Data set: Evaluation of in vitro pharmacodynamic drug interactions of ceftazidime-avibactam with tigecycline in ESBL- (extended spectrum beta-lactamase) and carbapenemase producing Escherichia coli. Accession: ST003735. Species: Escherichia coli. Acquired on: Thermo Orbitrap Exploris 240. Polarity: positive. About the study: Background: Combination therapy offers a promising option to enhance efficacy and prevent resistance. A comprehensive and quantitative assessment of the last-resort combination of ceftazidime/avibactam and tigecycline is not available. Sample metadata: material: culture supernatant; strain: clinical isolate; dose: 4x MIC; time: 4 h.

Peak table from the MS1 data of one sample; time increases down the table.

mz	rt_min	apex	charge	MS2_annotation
116.070	0.01	2.1e7	-
122.081	0.07	1.2e7	-
116.070	0.18	2.0e7	-
116.070	0.29	1.9e7	-
116.070	0.30	1.9e7	-
116.070	0.38	1.9e7	-
122.081	0.40	1.1e7	-
122.081	0.52	1.2e7	-
116.070	0.53	1.9e7	1
116.070	0.66	2.0e7	-
663.453	0.73	2.2e7	1
296.258	0.75	8.8e6	1	C18H34NO2+
415.211	0.75	7.6e6	1
326.378	0.78	1.7e7	1	C22H48N+
116.070	0.81	1.7e7	-
304.300	0.81	1.3e7	1	C21H38N [M]+
370.270	0.81	7.6e6	1
340.223	0.83	8.1e6	1	C17H30N3O4+
227.175	0.83	7.3e6	1	C12H23N2O2+
439.291	0.84	1.1e8	1	C22H39N4O5+
211.144	0.84	2.2e7	1
427.292	0.84	9.5e6	-	C21H39N4O5+
491.286	0.84	8.0e6	-	C25H39N4O6+
342.202	0.86	3.4e7	-	C16H28N3O5+
356.218	0.86	1.0e7	-	C17H30N3O5+
197.128	0.86	9.1e6	1
245.128	0.86	7.1e6	1
100.076	0.93	2.3e7	-
275.208	0.93	1.2e7	1
195.113	0.95	8.2e6	1	C10H15N2O2+
116.070	0.98	1.9e7	-
344.254	1.00	7.6e7	-
342.238	1.00	7.1e7	1
685.485	1.00	1.2e7	1
687.501	1.00	8.7e6	1
100.076	1.01	3.5e7	-
671.469	1.01	1.1e7	1
413.276	1.01	7.5e6	-	C20H37N4O5+
245.186	1.03	1.2e8	1	C12H25N2O3+
328.223	1.03	6.5e7	1
279.170	1.03	1.7e7	1
316.223	1.04	1.5e7	1
116.070	1.07	1.7e7	-
122.081	1.09	1.4e7	-
100.076	1.10	4.1e7	-
100.075	1.17	3.1e7	-
100.076	1.21	2.9e7	-
116.070	1.21	2.0e7	-
122.081	1.26	1.4e7	-
116.070	1.32	2.0e7	-
122.081	1.37	1.2e7	-
122.081	1.40	1.2e7	-
252.153	1.46	8.5e6	-
100.076	1.49	3.3e7	-
332.331	1.49	6.7e6	1	C23H42N [M]+
251.150	1.50	6.9e7	-
271.201	1.52	3.6e7	1
241.155	1.52	1.3e7	1	C12H21N2O3+
257.186	1.53	4.9e7	1	C13H25N2O3+
158.117	1.53	1.5e7	1	C8H16NO2+
305.186	1.55	1.8e7	1	C17H25N2O3+
227.139	1.55	1.5e7	1	C11H19N2O3+
289.158	1.55	9.0e6	1
291.170	1.57	1.6e7	1	C16H23N2O3+
178.068	1.57	1.1e7	-	C10H12NS+
274.274	1.57	1.0e7	1	C16H36NO2+
354.238	1.57	8.8e6	1	C18H32N3O4+
275.142	1.57	7.5e6	-	C12H23N2O3S+
100.076	1.58	7.4e7	1
100.076	1.60	4.6e7	1
246.243	1.60	1.1e7	1	C14H32NO2+
359.181	1.63	6.8e6	1	C16H27N2O7+
355.165	1.67	6.6e6	-
342.202	1.69	1.7e8	1	C16H28N3O5+
218.211	1.69	3.5e7	-
321.181	1.69	2.8e7	-	C17H25N2O4+
356.218	1.69	2.8e7	1
255.170	1.69	2.5e7	-	C13H23N2O3+
376.186	1.69	1.9e7	1
118.086	1.69	1.8e7	1
584.328	1.69	1.6e7	-
259.165	1.69	1.4e7	-	C12H23N2O4+
277.118	1.69	1.4e7	-
374.174	1.69	1.3e7	-	C16H28N3O5S+
132.102	1.69	1.3e7	-
155.081	1.69	1.3e7	-
392.254	1.69	1.3e7	1
307.165	1.69	1.1e7	-	C16H23N2O4+
316.129	1.69	1.0e7	1
439.255	1.69	9.6e6	-	C21H35N4O6+
261.123	1.69	8.8e6	1	C14H16N2O3 [M+H]+
166.086	1.69	8.5e6	-
360.191	1.69	7.4e6	1
197.128	1.69	6.7e6	-
215.139	1.69	6.6e6	-	C10H19N2O3+
225.123	1.69	6.6e6	1	C11H17N2O3+
586.380	1.70	1.4e7	1
245.095	1.70	1.2e7	1
358.270	1.70	1.0e7	-
489.307	1.70	9.6e6	1	C26H41N4O5+
181.097	1.70	6.7e6	-	C9H13N2O2+
199.108	1.75	1.1e7	-	C9H15N2O3+
122.081	1.77	1.0e7	-
441.307	1.78	8.2e7	1	C22H41N4O5+
88.112	1.83	8.1e6	-
289.154	1.84	2.8e7	1	C16H21N2O3+
245.095	1.86	1.3e7	1
241.155	1.94	1.6e7	1	C12H21N2O3+
485.260	1.95	5.4e7	1
243.134	1.95	5.4e7	1
116.070	1.95	2.0e7	-
231.170	2.05	7.0e7	-	C11H23N2O3+
122.081	2.06	1.0e7	-
376.223	2.06	8.5e6	1
687.501	2.09	3.7e7	1
344.254	2.11	2.9e8	1
227.175	2.11	1.8e7	1	C12H23N2O2+
199.180	2.11	8.5e6	-	C11H23N2O+
685.485	2.12	2.1e7	1
213.160	2.12	7.2e6	1
572.401	2.12	6.7e6	1
116.070	2.14	3.3e7	-
122.081	2.15	1.0e7	-
132.102	2.17	6.8e6	-	C6H14NO2+
342.238	2.20	2.8e8	1	C17H32N3O4+
683.469	2.20	1.7e7	1
279.170	2.26	1.2e8	1
371.181	2.28	8.2e6	1
427.291	2.39	1.6e7	1	C21H39N4O5+
99.092	2.43	6.8e6	-	C5H11N2+
313.154	2.45	8.9e6	1	Phe-Phe, C18H20N2O3 [M+H]+
245.186	2.46	4.4e8	1
86.096	2.46	1.6e7	-	C5H12N+
122.081	2.49	1.0e7	-
275.139	2.49	9.5e6	1	C15H19N2O3+
330.238	2.56	7.7e6	1
439.291	2.57	7.9e7	1	C22H39N4O5+
413.276	2.57	2.3e7	1	C20H37N4O5+
251.150	2.63	2.5e8	1
86.096	2.63	1.4e7	-	C5H12N+
328.223	2.71	2.0e8	1
655.438	2.71	1.6e7	1
231.170	2.77	1.1e8	-	ValylIsoleucine, C11H22N2O3 [M+H]+
122.081	2.80	1.0e7	-
279.170	2.83	1.0e8	1
369.165	2.85	7.2e6	1	C17H25N2O7+
471.245	2.91	9.2e6	-	C21H35N4O8+
491.286	2.97	1.8e7	1	C25H39N4O6+
122.081	2.97	9.8e6	-
265.154	3.02	1.0e8	1	C14H21N2O3+
394.233	3.02	2.5e7	1
114.066	3.04	2.0e7	-
104.107	3.11	1.5e7	-	Choline, C5H14NO [M]+
114.066	3.13	2.3e7	1
314.207	3.21	8.5e6	1
263.142	3.22	4.4e7	1	C11H23N2O3S+
104.107	3.24	4.3e7	-	Choline, C5H14NO [M]+
229.155	3.25	1.6e8	-
231.170	3.25	1.4e8	-	C11H23N2O3+
269.106	3.25	3.9e7	1	C11H17N4O2S+
122.081	3.27	9.3e6	-
116.070	3.30	1.8e7	-
104.107	3.36	7.8e7	-	Choline, C5H14NO [M]+
235.119	3.36	3.9e7	-	C11H15N4O2+
231.170	3.38	2.3e8	-	C11H23N2O3+
104.107	3.41	1.0e8	1	Choline, C5H14NO [M]+
116.070	3.41	1.9e7	-
544.370	3.41	9.0e6	1
104.107	3.47	1.5e8	1	Choline, C5H14NO [M]+
105.110	3.51	8.3e6	1
522.422	3.53	1.1e7	1
316.223	3.56	8.5e7	1	C15H30N3O4+
199.144	3.56	9.8e6	1	C10H19N2O2+
104.107	3.58	1.6e8	-	C5H14NO+
237.134	3.61	1.2e7	1
546.386	3.61	9.0e6	-
336.191	3.62	2.3e7	1
122.081	3.65	9.3e6	-
72.081	3.67	1.7e7	1
247.107	3.67	1.0e7	1	C13H15N2O3+
130.097	3.67	7.7e6	1	C5H12N3O+
231.170	3.68	6.3e8	-	C11H23N2O3+
270.192	3.70	2.4e8	1	C12H24N5O2+
235.119	3.70	6.2e7	1	C11H15N4O2+
130.097	3.73	1.2e7	1	C5H12N3O+
70.065	3.73	9.3e6	-
232.173	3.75	7.4e7	1
104.107	3.81	1.4e7	-	Choline, C5H14NO [M]+
231.166	3.82	1.2e7	-
304.176	3.87	2.0e7	1
314.207	3.89	3.5e7	1
122.081	3.98	9.2e6	-
116.070	4.01	1.6e7	-
132.102	4.04	4.4e7	-	C6H14NO2+
326.207	4.07	1.7e7	-	C16H28N3O4+
510.328	4.07	1.4e7	-
166.086	4.10	1.1e7	-
360.191	4.16	7.9e6	-
265.154	4.18	5.0e7	1
70.065	4.18	8.6e6	-
